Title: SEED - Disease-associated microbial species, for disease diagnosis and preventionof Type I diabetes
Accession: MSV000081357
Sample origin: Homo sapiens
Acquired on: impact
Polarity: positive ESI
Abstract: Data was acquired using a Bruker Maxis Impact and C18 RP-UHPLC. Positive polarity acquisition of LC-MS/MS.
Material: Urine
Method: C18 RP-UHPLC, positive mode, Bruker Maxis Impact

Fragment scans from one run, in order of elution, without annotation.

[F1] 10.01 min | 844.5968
175.1348 1
389.2580 1
447.3001 1
505.3422 1
563.3838 1
621.4257 1
679.4707 1
844.5967 100

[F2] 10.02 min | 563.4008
117.0932 20
158.9673 15
175.1385 8
226.9536 20
313.2029 9
331.2135 12
351.2350 9
380.2490 13
389.2584 19
409.2708 19
438.2953 16
447.3013 19
467.3160 13
496.3350 11
505.3405 12
525.3604 12
561.4222 100
561.4946 8

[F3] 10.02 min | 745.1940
262.2577 12
263.2628 1
280.2676 2
467.3137 2
525.3571 1
544.5207 3
562.5286 2
725.5110 4
725.8511 4
726.1784 3
741.5010 1
741.5983 3
741.8394 2
742.1760 2
742.5176 2
742.5845 2
743.5544 2
745.1929 100

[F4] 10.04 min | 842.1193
99.0815 27
117.0922 45
157.1056 45
157.1212 30
175.1351 64
186.1266 52
389.2577 63
447.2992 88
505.3412 80
506.3420 30
563.3844 100
564.3837 31
621.4283 83
622.4276 31
679.4687 82
680.4747 33
737.5118 74
795.5564 42

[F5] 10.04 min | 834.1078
117.0925 37
157.1056 16
175.1349 30
186.1276 28
233.1774 15
331.2148 17
389.2585 38
447.3010 50
505.3427 42
563.3854 43
621.4269 33
679.4726 35
737.5115 26
795.5573 21
830.0743 60
830.5782 100
831.0797 43
831.5797 25

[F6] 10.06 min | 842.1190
117.0925 68
157.1057 40
157.1238 32
175.1351 55
186.1264 58
233.1777 34
331.2173 39
389.2575 89
447.2992 95
505.3420 100
563.3848 98
564.3902 35
621.4288 96
622.4304 38
679.4713 82
737.5135 71
738.5165 37
795.5561 51

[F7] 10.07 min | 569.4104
117.0917 18
158.9655 52
164.9232 26
226.9541 100
331.2148 20
380.2523 17
389.2551 40
447.3008 55
448.2996 19
505.3389 31
563.3838 39
564.3927 17
566.4037 23
566.4913 16
566.8993 26
567.4050 15
567.4536 18
567.4992 15

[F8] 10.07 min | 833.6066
117.0923 12
157.1255 5
175.1355 9
186.1266 9
233.1782 5
389.2573 12
447.3000 14
505.3435 14
563.3849 12
621.4274 13
679.4699 10
737.5120 8
795.5529 6
829.5711 32
830.0738 100
830.5775 62
831.0765 27
831.5792 9

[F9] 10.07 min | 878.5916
843.5953 3
844.0836 3
844.5973 100
845.0991 96
845.5999 58
846.1017 25
846.6067 5

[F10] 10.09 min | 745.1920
262.2573 2
409.2735 2
438.2929 2
438.7989 1
447.2974 1
467.3180 1
467.8168 1
496.3360 1
525.8681 1
621.4378 1
679.4708 1
725.5131 2
725.8403 1
726.1830 2
741.6053 1
742.5208 2
743.5370 1
745.1925 100

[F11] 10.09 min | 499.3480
90.9784 9
158.9672 13
184.8896 2
215.1096 3
226.9551 12
243.1056 2
377.3120 2
429.3414 2
457.3299 1
478.4495 2
479.4500 2
496.4210 2
496.4696 2
497.3050 3
497.4250 3
497.4664 2
497.8297 2
499.3477 100

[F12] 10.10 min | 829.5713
99.0806 1
115.0751 1
117.0916 5
157.1246 2
175.1347 3
186.1287 2
233.1783 2
331.2120 1
389.2581 4
447.2991 5
505.3446 4
563.3860 4
621.4264 5
679.4692 4
680.4769 1
737.5118 4
795.5522 3
829.5732 100

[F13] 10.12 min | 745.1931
117.0928 1
380.2511 1
409.2711 1
409.7761 1
438.2939 2
447.3001 1
467.3130 2
496.3363 1
525.3586 1
525.8602 1
554.3762 1
679.4761 1
737.5188 1
741.5159 1
741.5942 1
742.5161 1
743.5287 2
745.1918 100

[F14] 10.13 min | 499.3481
90.9776 11
158.9668 20
187.0392 2
201.0931 4
215.1067 3
226.9534 16
261.1163 3
478.4382 5
496.4485 4
497.2912 3
497.3286 6
497.4242 5
497.8309 3
499.3474 100

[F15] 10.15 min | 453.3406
187.0389 100
188.0417 12
205.0501 6
450.4163 11
451.4226 4
453.3404 15

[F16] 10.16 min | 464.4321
90.9782 1
461.4169 1
462.4168 10
464.4331 100

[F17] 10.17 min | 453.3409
187.0391 100
188.0428 13
205.0494 6
450.4163 12
451.4196 6
453.3397 14

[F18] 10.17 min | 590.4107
142.9398 2
447.3056 1
457.3312 1
587.4443 1
587.5557 1
588.4189 1
588.5098 1
588.5599 1
590.4097 100

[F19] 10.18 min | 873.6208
117.0919 1
175.1349 1
186.1271 1
389.2571 1
447.3011 1
505.3389 1
563.3838 1
621.4297 1
679.4744 1
737.5077 1
795.5573 1
844.5958 1
845.1004 1
873.6183 100

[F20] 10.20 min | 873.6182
186.1271 1
447.2991 1
505.3425 1
563.3802 1
621.4294 1
679.4719 1
737.5143 1
873.6183 100

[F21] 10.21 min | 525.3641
457.3307 3
522.4241 4
522.4719 5
522.6078 18
523.3917 3
523.4701 9
523.6083 6
525.3636 100

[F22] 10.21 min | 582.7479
117.0923 40
142.9402 55
157.1052 26
164.9227 100
175.1360 22
371.2468 27
380.2506 34
389.2551 43
409.2739 41
438.2966 58
438.7975 25
447.2995 63
467.3148 31
496.3386 31
505.3423 32
563.3827 26
580.3990 22
580.4529 21

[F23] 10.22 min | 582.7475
117.0930 27
142.9416 32
164.9227 100
175.1345 25
351.2300 31
380.2536 37
380.7538 26
389.2563 59
409.2722 42
409.7742 29
438.2974 57
447.3006 54
467.3172 28
467.8165 26
496.3386 25
505.3416 28
580.3974 25
580.7317 22

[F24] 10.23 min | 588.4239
142.9385 36
313.2057 36
331.2144 61
389.2566 98
409.2780 38
409.7719 36
438.2977 41
438.7960 48
447.3004 100
467.3194 48
467.8130 35
505.3435 75
563.3849 80

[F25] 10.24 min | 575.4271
87.0468 4
99.0816 2
117.0925 4
142.9396 8
164.9218 22
261.1162 11
265.1425 5
317.2141 2
337.1077 17
338.1101 3
365.1443 5
389.2567 3
447.3094 2
505.3392 3
572.4460 4
572.4921 3
573.4013 9
575.4314 100

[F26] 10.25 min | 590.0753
447.2980 1
590.0751 100

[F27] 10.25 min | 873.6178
117.0924 1
447.2980 1
505.3424 1
563.3834 1
621.4268 1
679.4705 1
873.6178 100

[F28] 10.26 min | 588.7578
117.0927 35
331.2145 40
389.2567 71
409.2717 49
447.3007 100
467.3187 59
505.3437 84
525.3648 29
563.3889 57
585.1912 29

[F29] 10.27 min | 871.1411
117.0927 64
157.1058 43
157.1228 42
175.1344 57
186.1270 51
215.1484 42
233.1786 44
389.2552 70
447.2981 83
505.3408 100
563.3858 81
621.4280 91
622.4307 34
679.4683 72
680.4744 44
737.5132 86
795.5620 74
853.6051 34

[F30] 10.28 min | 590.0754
447.2998 1
590.0756 100

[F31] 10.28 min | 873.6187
447.3000 1
505.3423 1
563.3842 1
621.4270 1
679.4738 1
737.5112 1
873.6177 100

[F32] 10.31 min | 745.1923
117.0913 1
380.2502 1
389.2532 1
409.2750 1
409.7773 1
438.2952 1
447.3006 1
467.3183 1
467.8180 1
496.3373 1
505.3448 1
525.3640 1
554.3800 1
554.8848 1
621.4280 1
679.4690 1
743.5485 1
745.1918 100

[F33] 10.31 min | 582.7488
117.0923 59
164.9223 72
313.2046 47
351.2305 51
380.2517 70
389.2556 100
409.2734 82
409.7779 48
438.2950 76
447.2988 90
467.3174 55
496.3382 42
505.3432 53
525.3586 34
563.3846 34
580.0637 73
580.3917 70
580.7283 38

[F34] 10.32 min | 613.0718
164.9236 4
317.1761 23
318.1786 5
331.1957 3
590.0184 6
590.0754 100
590.4103 99
590.7473 66
591.0789 30
591.4247 7
609.4238 18
609.7570 96
610.0930 68
610.4285 34
610.5301 9
610.7586 10
611.1014 4
611.4948 33

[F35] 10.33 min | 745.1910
117.0921 1
186.1274 1
351.2334 1
380.2507 1
389.2597 1
409.2709 1
438.2953 1
447.2973 1
467.3169 2
496.3372 1
505.3411 1
525.3535 1
554.3826 1
679.4664 1
737.5125 1
743.5042 1
743.5719 1
745.1914 100

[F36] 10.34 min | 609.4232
133.0249 1
142.9403 2
226.9535 2
265.9626 1
329.2469 1
338.1095 1
471.3493 9
472.3524 4
505.3445 1
590.0726 24
590.4088 20
590.7452 8
591.0739 1
606.4628 11
607.4595 8
607.5051 7
607.5292 8
609.4229 100

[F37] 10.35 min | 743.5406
380.2507 47
409.2729 100
438.2963 68
447.2986 39
467.3157 94
471.3469 62
496.3367 87
496.8413 54
525.3609 48
554.3776 58
583.4027 43
679.4621 40
737.5120 53
739.8518 39
740.5143 40
741.5341 66
741.5991 42

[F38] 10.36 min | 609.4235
104.9923 2
133.0229 1
331.2142 1
411.3255 1
447.2957 1
471.3473 16
472.3518 5
473.3521 1
590.0781 5
590.4083 4
590.7433 3
591.0773 2
606.4632 6
607.4016 1
607.4608 3
607.5027 3
607.5250 4
609.4229 100

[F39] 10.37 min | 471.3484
104.9930 53
119.0083 6
129.9876 4
133.0255 17
261.1084 3
383.3043 2
411.3262 12
412.3282 5
468.4591 9
469.3014 2
471.3499 100

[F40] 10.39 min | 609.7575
104.9928 1
389.2582 1
447.2991 1
471.3488 5
472.3502 1
505.3409 1
590.0711 1
590.4102 1
606.4709 1
607.4805 1
607.5338 1
609.7573 100

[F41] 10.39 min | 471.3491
104.9936 59
119.0082 10
129.9903 4
133.0238 3
261.1134 3
337.1068 4
397.3105 6
411.3270 11
468.4578 12
469.2991 4
469.3332 3
469.4624 6
471.3506 100

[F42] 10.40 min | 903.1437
117.0924 1
175.1360 1
447.2979 1
505.3402 1
563.3860 1
621.4298 1
679.4692 1
737.5075 1
873.6163 3
874.1238 2
874.6124 1
901.6318 5
903.1401 100

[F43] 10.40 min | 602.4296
175.1347 33
315.1620 39
317.1750 35
343.2251 33
351.2316 37
365.1384 43
380.2486 33
389.2552 50
409.2729 49
438.2928 63
447.2989 66
467.3153 38
471.3483 81
599.4114 100
599.4641 61
599.7404 83
600.0756 41
600.4773 47

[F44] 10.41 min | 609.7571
389.2568 1
409.2726 1
447.2981 1
471.3481 3
472.3512 1
606.4659 1
607.4747 1
607.5292 1
609.7565 100

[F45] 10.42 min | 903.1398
117.0929 1
175.1334 1
447.2981 1
505.3425 1
563.3821 1
621.4249 1
679.4698 1
737.5150 1
795.5521 1
873.6135 1
874.1221 1
901.6316 6
903.1403 100

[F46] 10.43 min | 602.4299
313.2021 36
315.1617 86
331.2140 39
380.2539 53
389.2556 66
409.2731 67
438.2960 60
438.7980 36
447.2986 81
467.3153 47
471.3497 36
496.3341 38
505.3400 33
599.4100 100
599.4685 48
599.7406 84
600.0755 49
600.4461 33

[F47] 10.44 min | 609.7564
447.2990 1
471.3474 1
609.7564 100

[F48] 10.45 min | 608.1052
117.0919 28
313.2013 24
380.2516 28
389.2545 54
409.2738 33
438.2932 56
447.3001 71
467.3134 27
471.3472 57
496.3362 34
505.3419 52
563.3870 65
564.3881 23
605.4670 100
606.4734 54

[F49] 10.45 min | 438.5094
186.2247 1
270.3141 1
435.3847 1
436.2833 2
436.3307 3
436.4002 46
438.5084 100

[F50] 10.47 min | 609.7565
389.2554 1
447.3002 1
505.3415 1
609.7559 100

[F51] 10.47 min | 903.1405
505.3426 1
563.3846 1
621.4285 1
679.4654 1
737.5083 1
795.5519 1
901.6288 3
903.1395 100

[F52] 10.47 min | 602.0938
117.0909 50
315.1606 66
351.2312 43
371.2464 47
380.2525 75
389.2554 93
409.2721 94
409.7750 45
438.2936 98
438.7953 48
447.2990 100
467.3160 85
467.8191 43
496.3367 43
505.3423 66
599.4119 86
599.7414 78
600.0778 43

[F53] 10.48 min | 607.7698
117.0919 41
313.2011 31
371.2464 32
380.2517 27
389.2561 68
409.2730 48
438.2943 50
447.2991 90
448.2998 29
467.3170 35
496.3383 32
505.3412 75
563.3842 55
604.4972 63
605.4651 100
605.5147 92

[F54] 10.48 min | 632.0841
158.9635 6
226.9529 15
317.1768 8
324.2066 3
564.5049 3
608.7506 4
609.4213 100
609.7583 92
610.0886 65
610.4281 28
610.7589 8
611.0910 4
628.5065 11
628.7718 4
629.1012 7
629.4549 31
630.4810 10
630.5294 10

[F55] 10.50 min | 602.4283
117.0916 52
313.2030 40
321.2447 45
351.2278 47
371.2444 40
380.2506 87
380.7558 35
389.2558 96
409.2734 99
409.7742 42
438.2941 100
438.7953 44
447.2982 89
467.3146 64
496.3368 54
505.3400 52
599.4135 47
599.7429 42

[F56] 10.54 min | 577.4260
164.9215 5
261.1107 8
319.2293 26
320.2307 5
337.1091 8
511.3810 2
574.4312 5
574.4680 5
575.4234 48
575.4720 100
577.4255 62

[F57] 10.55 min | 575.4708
142.9397 4
233.1197 4
261.1097 5
261.1479 3
291.1952 3
319.2292 30
320.2308 4
337.1123 14
338.1137 3
365.1364 3
511.3858 3
572.4733 5
573.1762 6
573.3597 4
573.4449 20
575.4728 100

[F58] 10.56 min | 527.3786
90.9767 2
140.1068 4
142.9405 4
158.9642 2
243.1042 3
243.1392 4
386.3786 3
494.4445 2
507.4740 4
508.4696 3
524.4114 2
524.4867 3
525.2966 3
525.4050 2
525.4727 8
525.8624 2
527.3782 100

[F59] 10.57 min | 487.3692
100.1101 4
133.0253 8
147.0413 11
216.9268 3
485.3622 19
487.3650 100

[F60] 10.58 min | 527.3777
142.9372 2
215.1093 4
264.2733 2
327.2314 2
494.4406 2
495.4499 2
507.4807 4
508.4691 2
524.4644 3
524.6098 2
525.1783 3
525.2930 4
525.4872 8
527.3786 100

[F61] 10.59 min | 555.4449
133.0246 10
138.0910 6
142.9412 9
170.1201 14
216.9276 9
226.9549 12
386.3811 15
387.3871 8
485.3650 46
486.3709 13
534.4729 15
535.4634 6
537.4850 7
552.3578 6
552.4837 38
553.3940 14
553.4814 33
555.4437 100

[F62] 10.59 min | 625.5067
317.1754 22
331.9579 2
393.9778 3
455.9911 3
475.9974 3
477.9938 5
540.0127 12
541.0176 2
558.0211 4
622.0371 100
623.0392 28
623.4673 3
625.5089 38

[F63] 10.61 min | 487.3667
90.9783 3
100.1117 4
104.9935 6
119.0090 50
133.0250 18
397.3147 3
411.3262 9
484.4438 2
485.3645 79
485.4559 2
487.3663 100

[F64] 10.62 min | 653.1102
337.1093 100
338.1105 16
344.2353 7
345.2380 2
609.4280 2
628.1015 4
628.4345 4
628.7715 32
629.1031 32
629.4370 16
629.7727 6
630.1086 3
649.5565 2
650.5002 2
650.5499 3
651.4206 2
651.5117 7
653.1121 32

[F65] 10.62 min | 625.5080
317.1748 16
389.2570 4
393.9763 3
409.2706 2
447.2964 4
476.0006 3
477.9974 4
486.3687 4
540.0119 12
541.0180 2
558.0219 4
563.3832 2
621.4215 3
622.0365 100
623.0402 29
623.4655 3
623.5259 3
625.5083 49

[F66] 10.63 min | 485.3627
104.9937 16
119.0089 46
133.0241 20
158.9658 4
226.9548 4
411.3278 8
425.3450 3
485.3649 100

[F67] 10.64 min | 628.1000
117.0909 5
317.1754 40
318.1780 7
371.2475 4
389.2562 5
438.2958 5
447.2958 8
467.3179 6
467.8178 3
505.3409 4
563.3831 6
609.4224 8
609.7556 6
610.0953 4
621.4242 6
625.5079 81
626.5113 38
628.0987 100

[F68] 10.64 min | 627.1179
226.9553 4
315.1580 6
317.1764 41
318.1804 5
380.2508 4
389.2575 6
409.2710 4
438.2933 6
447.2966 13
467.3178 8
496.3334 5
505.3409 8
563.3805 6
621.4283 10
622.4318 4
624.0425 5
624.5314 4
625.5087 100

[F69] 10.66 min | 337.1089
335.1858 12
337.1083 100

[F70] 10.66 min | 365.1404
90.9769 20
158.9664 12
163.0793 2
226.9550 5
243.1010 8
363.2225 4
365.1398 100

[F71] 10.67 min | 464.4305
158.9656 1
226.9543 1
461.4088 1
462.4127 4
464.4314 100

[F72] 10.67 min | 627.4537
317.1758 47
318.1782 7
331.2148 6
380.2491 7
389.2554 10
409.2697 9
438.2935 12
438.7950 6
447.2967 14
467.3145 8
505.3436 10
525.3601 6
563.3838 11
621.4277 14
624.0434 6
625.5084 100
627.4564 13

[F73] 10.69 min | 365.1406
90.9777 17
158.9664 11
161.0190 2
226.9532 6
243.1027 9
365.1396 100

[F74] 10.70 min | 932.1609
175.1368 1
447.2970 1
505.3383 1
679.4727 1
737.5080 1
930.6478 2
932.1608 100
